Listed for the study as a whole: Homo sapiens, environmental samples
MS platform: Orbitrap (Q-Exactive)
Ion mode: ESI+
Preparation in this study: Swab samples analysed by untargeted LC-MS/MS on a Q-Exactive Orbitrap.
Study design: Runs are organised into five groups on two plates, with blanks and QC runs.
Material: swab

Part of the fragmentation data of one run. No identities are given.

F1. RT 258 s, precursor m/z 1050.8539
>25%: 365.2772 / 366.2805
<25%: 126.0527 / 240.2319 / 241.2353 / 262.2141 / 263.2173 / 307.2715 / 308.2744 / 365.2140 / 365.2340 / 367.2834 / 707.5656 / 708.5699 / 709.5740

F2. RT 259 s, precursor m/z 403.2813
>25%: 270.2425
<25%: 95.0860 / 226.2163 / 227.2201 / 240.2325 / 241.2351 / 271.2458 / 373.0913

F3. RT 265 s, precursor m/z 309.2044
>25%: 81.0705 / 93.0704 / 95.0859 / 99.0445 / 99.0809 / 107.0858 / 109.0664 / 109.1014 / 123.0821 / 125.0963 / 155.1065 / 163.1110 / 205.1224 / 242.1428 / 260.1532 / 273.1848 / 286.1319 / 291.1999

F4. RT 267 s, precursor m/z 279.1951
>25%: 81.0705 / 91.0548 / 93.0713 / 95.0498 / 95.0860 / 99.0446 / 99.0809 / 105.0702 / 107.0859 / 109.0652 / 109.1017 / 121.1013 / 149.0233 / 151.1118 / 279.1990
<25%: 117.0702 / 163.1117 / 261.1892

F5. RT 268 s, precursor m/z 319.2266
>25%: 109.1015 / 123.1171 / 147.1168 / 151.1118 / 255.2107 / 273.2209 / 301.2158
<25%: 81.0704 / 93.0703 / 95.0860 / 107.0857 / 125.0964 / 133.1013 / 149.0962 / 193.1221 / 199.1476 / 256.2143 / 274.2240

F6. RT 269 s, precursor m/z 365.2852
>25%: 81.0713 / 93.0714 / 95.0870 / 99.0455 / 107.0862 / 123.0821 / 126.0527 / 131.1084 / 149.1190 / 262.2187 / 307.2713 / 365.2841
<25%: 97.0663 / 109.0662 / 109.1027 / 111.0820 / 151.1139 / 240.2361

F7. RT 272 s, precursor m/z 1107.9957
>25%: 294.2400 / 295.2433 / 565.4910
<25%: 272.2583 / 566.4941 / 567.4970

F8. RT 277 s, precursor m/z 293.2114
>25%: 81.0705 / 93.0703 / 95.0495 / 95.0859 / 105.0702 / 107.0859 / 109.1015 / 119.0856 / 121.1014 / 123.0807 / 125.0963 / 133.1012 / 149.0962 / 151.1117 / 163.1114 / 195.1015 / 275.2003 / 293.2151

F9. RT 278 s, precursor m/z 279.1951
>25%: 81.0705 / 93.0703 / 95.0860 / 97.0652 / 105.0703 / 107.0858 / 109.0651 / 109.1015 / 111.1171 / 121.1013 / 125.0598 / 127.1117 / 133.0648 / 133.1011 / 135.1170 / 149.0233 / 149.1325 / 279.1991

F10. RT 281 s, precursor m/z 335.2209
>25%: 81.0704 / 93.0704 / 95.0861 / 107.0858 / 125.0963 / 335.2258
<25%: 97.1015 / 99.0454 / 109.1016 / 119.0873 / 121.1014 / 123.0807 / 133.1031 / 149.0981 / 151.1119 / 173.1348 / 245.0689 / 294.2456

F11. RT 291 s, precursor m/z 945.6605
>25%: 268.2632
<25%: 269.2664 / 371.3263 / 372.3297 / 393.3086

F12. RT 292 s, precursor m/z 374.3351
>25%: 268.2632 / 269.2666 / 270.2696
<25%: 254.2476 / 255.2508 / 270.2417 / 271.2723

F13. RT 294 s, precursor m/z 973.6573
>25%: 268.2632
<25%: 269.2664 / 371.3264 / 372.3293

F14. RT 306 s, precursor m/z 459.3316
>25%: 282.2788 / 459.3299
<25%: 119.0857 / 283.2821 / 296.2951 / 326.3050

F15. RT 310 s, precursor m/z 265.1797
>25%: 81.0705 / 83.0497 / 95.0860 / 107.0860 / 109.1016 / 111.1171 / 116.0531 / 147.0805 / 165.0910 / 172.1154
<25%: 83.0862 / 93.0704 / 98.9846 / 99.0819 / 119.0858 / 121.1014 / 209.1171 / 239.2003

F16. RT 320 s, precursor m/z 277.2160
>25%: 79.0548 / 81.0341 / 81.0705 / 91.0547 / 93.0703 / 95.0496 / 95.0860 / 105.0702 / 107.0858 / 109.1016 / 119.0858 / 121.1014 / 133.1013 / 135.1169 / 149.0233 / 149.1324 / 151.1117 / 235.1691

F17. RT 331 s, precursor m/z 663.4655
>25%: 663.4647
<25%: 81.0704 / 89.0602 / 95.0860 / 107.0858 / 109.1015 / 125.0964 / 133.0860 / 147.1168 / 184.0732 / 223.1362 / 543.3868

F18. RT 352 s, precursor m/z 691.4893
>25%: 691.4872
<25%: 89.0610 / 110.0720 / 112.0872

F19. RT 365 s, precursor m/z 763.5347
>25%: 763.5323
<25%: 89.0608 / 89.8602 / 91.9259 / 101.0723 / 112.0878 / 147.0491 / 252.2923 / 284.7366 / 292.7223 / 313.7075 / 509.9740

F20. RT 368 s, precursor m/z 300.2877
>25%: 300.2893
<25%: 85.1026 / 104.0709 / 105.0752 / 240.2350

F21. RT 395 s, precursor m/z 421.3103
>25%: 421.3095
<25%: 89.0603 / 110.0723 / 112.0883 / 133.0872 / 180.9921 / 195.1247 / 253.1249 / 309.1838 / 310.1913 / 357.2109 / 358.2128 / 365.2471 / 366.2505

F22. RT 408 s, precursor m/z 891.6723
>25%: 891.6732
<25%: 131.1066

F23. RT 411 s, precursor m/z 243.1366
>25%: 161.0822 / 202.1085 / 220.1190 / 226.1802 / 243.1359
<25%: 110.0729 / 120.0572 / 122.0729 / 135.0682 / 136.0888 / 149.0843 / 163.1004 / 163.1500 / 175.1005 / 179.0927 / 180.1772 / 203.1164 / 204.1270

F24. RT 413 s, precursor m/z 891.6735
>25%: 891.6730

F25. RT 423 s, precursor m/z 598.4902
>25%: 131.1068
<25%: 75.0452 / 85.0776 / 85.1023 / 89.0611 / 113.0988 / 129.0927 / 132.1111 / 133.0871 / 145.1239 / 149.1190 / 203.1643 / 221.1781 / 275.2248 / 293.2380 / 365.2968 / 447.3470 / 536.1859

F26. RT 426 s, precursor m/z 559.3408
>25%: 222.9646 / 279.0270
<25%: 95.0508 / 127.0231 / 128.9244 / 149.0983 / 183.0859 / 204.9543 / 223.9678 / 224.9643 / 261.0211 / 280.0298 / 281.0290 / 335.0890 / 336.0961

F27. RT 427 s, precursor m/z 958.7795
>25%: 89.0611 / 131.1067 / 145.1245 / 149.1191 / 203.1675
<25%: 75.0453 / 105.0623 / 109.1024 / 129.0926 / 133.0872 / 143.1077 / 163.1349 / 221.1769 / 326.2614 / 532.0185 / 882.1066

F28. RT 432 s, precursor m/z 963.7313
>25%: 963.7301
<25%: 115.0763 / 275.9149 / 495.3842

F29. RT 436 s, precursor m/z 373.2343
>25%: 90.9771 / 327.2268
<25%: 91.9248 / 177.9961 / 179.0482 / 190.9594 / 193.0480 / 205.2627 / 266.2189 / 328.2004 / 328.2361 / 373.2384

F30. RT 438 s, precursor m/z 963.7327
>25%: 963.7308
<25%: 91.9251 / 99.0929 / 101.0723 / 360.8860 / 474.1203 / 690.8409

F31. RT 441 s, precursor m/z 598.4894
>25%: 90.9773 / 131.1069 / 149.1192 / 158.9661 / 226.9546
<25%: 89.0610 / 91.9254 / 129.0922 / 133.0882 / 134.9097 / 143.1080 / 145.1236 / 203.1675 / 221.1769 / 293.2369 / 377.2693 / 406.7068 / 447.3499

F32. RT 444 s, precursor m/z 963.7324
>25%: 963.7307

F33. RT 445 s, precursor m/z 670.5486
>25%: 131.1084 / 149.1194 / 203.1669
<25%: 87.0453 / 89.0611 / 129.0923 / 143.1077 / 145.1233 / 191.1964 / 221.1773 / 267.0611 / 343.2265 / 447.3513 / 548.4505

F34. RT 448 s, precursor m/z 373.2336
>25%: 90.9771 / 327.2267 / 373.2374
<25%: 105.0718 / 137.8684 / 169.0063 / 319.2599 / 327.1930 / 328.2305

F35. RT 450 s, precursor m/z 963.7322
>25%: 963.7303
<25%: 93.9136 / 231.0971 / 529.3218 / 659.6829 / 797.2902

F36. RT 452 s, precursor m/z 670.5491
>25%: 131.1068 / 149.1193 / 203.1669
<25%: 87.0451 / 90.9781 / 106.1378 / 145.1235 / 192.1213 / 221.1772 / 359.3781 / 391.3975 / 392.8050 / 429.9629 / 447.2979 / 447.3553 / 452.5500 / 595.7958 / 647.8649

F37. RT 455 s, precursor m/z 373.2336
>25%: 90.9772 / 327.2266
<25%: 75.9723 / 85.0772 / 86.1113 / 109.0770 / 216.8398 / 257.8757 / 299.8529 / 327.1924 / 328.2304 / 373.2375

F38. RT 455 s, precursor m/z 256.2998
>25%: 256.2996
<25%: 87.9782 / 104.0096 / 109.0772 / 110.0728 / 122.0725 / 134.0729 / 135.0680 / 136.0888 / 149.0838 / 163.0993 / 173.0838 / 175.1002 / 176.0948 / 214.1112 / 215.1049 / 216.1267 / 217.1226

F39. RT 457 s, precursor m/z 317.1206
>25%: 80.9484 / 317.1201
<25%: 77.9599 / 82.9462 / 90.9780 / 110.0726 / 112.0890 / 130.9944 / 150.0649 / 151.0990 / 239.9754 / 276.0410

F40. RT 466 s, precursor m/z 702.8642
>25%: 90.9771 / 158.9640 / 226.9513
<25%: 227.9546 / 294.9385 / 362.9259 / 430.9135

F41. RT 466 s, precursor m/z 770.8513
>25%: 90.9781 / 158.9640 / 226.9513
<25%: 226.9204 / 226.9304 / 227.9586 / 286.9948 / 294.9386 / 362.9262 / 430.9135

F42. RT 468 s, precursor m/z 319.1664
>25%: 184.8889 / 319.1663
<25%: 80.9489 / 82.9459 / 90.9781 / 107.0613 / 149.0728 / 172.0885 / 182.8965 / 213.1155 / 237.1160 / 252.8764 / 274.8592 / 278.1443 / 280.0728

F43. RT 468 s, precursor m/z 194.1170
>25%: 113.9639 / 125.9643 / 131.9509 / 135.0440 / 149.9614 / 172.9774 / 194.1203
<25%: 83.9304 / 85.9460 / 102.9485 / 119.9525 / 126.9721 / 131.9743 / 143.9747 / 144.9826 / 153.9590 / 155.9767 / 167.9719

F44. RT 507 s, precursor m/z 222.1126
>25%: 155.9747 / 156.9848 / 177.9563 / 200.9722 / 222.1159
<25%: 91.0552 / 113.9653 / 114.9495 / 119.0506 / 131.9755 / 132.9594 / 137.9660 / 141.9604 / 159.9713 / 163.0408 / 174.9933 / 178.1231 / 184.0750

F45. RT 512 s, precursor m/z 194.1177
>25%: 135.0460 / 194.1209
<25%: 82.9348 / 89.0613 / 107.0508 / 109.9605 / 118.9564 / 131.9530 / 136.0494 / 141.9724 / 142.9802 / 149.9639 / 156.9586 / 170.9758 / 172.9529 / 172.9802 / 188.9277 / 190.9659

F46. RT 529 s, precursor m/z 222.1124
>25%: 113.9640 / 119.0497 / 141.9587 / 155.9767 / 156.9826 / 159.9713 / 177.9566 / 178.1253 / 200.9754 / 222.1159
<25%: 131.9754 / 137.9651 / 159.9473 / 163.0413 / 163.0777 / 165.0565 / 174.9956 / 205.1243

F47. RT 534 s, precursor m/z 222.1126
>25%: 113.9640 / 119.0494 / 155.9748 / 156.9827 / 177.9566 / 178.1251 / 200.9723 / 222.1162
<25%: 91.0551 / 99.0452 / 137.9661 / 141.9604 / 159.9470 / 159.9713 / 163.0413 / 174.9952 / 184.0749 / 199.9994

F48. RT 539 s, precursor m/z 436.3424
>25%: 149.0234
<25%: 102.9762 / 150.0287 / 167.0359 / 180.1816 / 182.0755
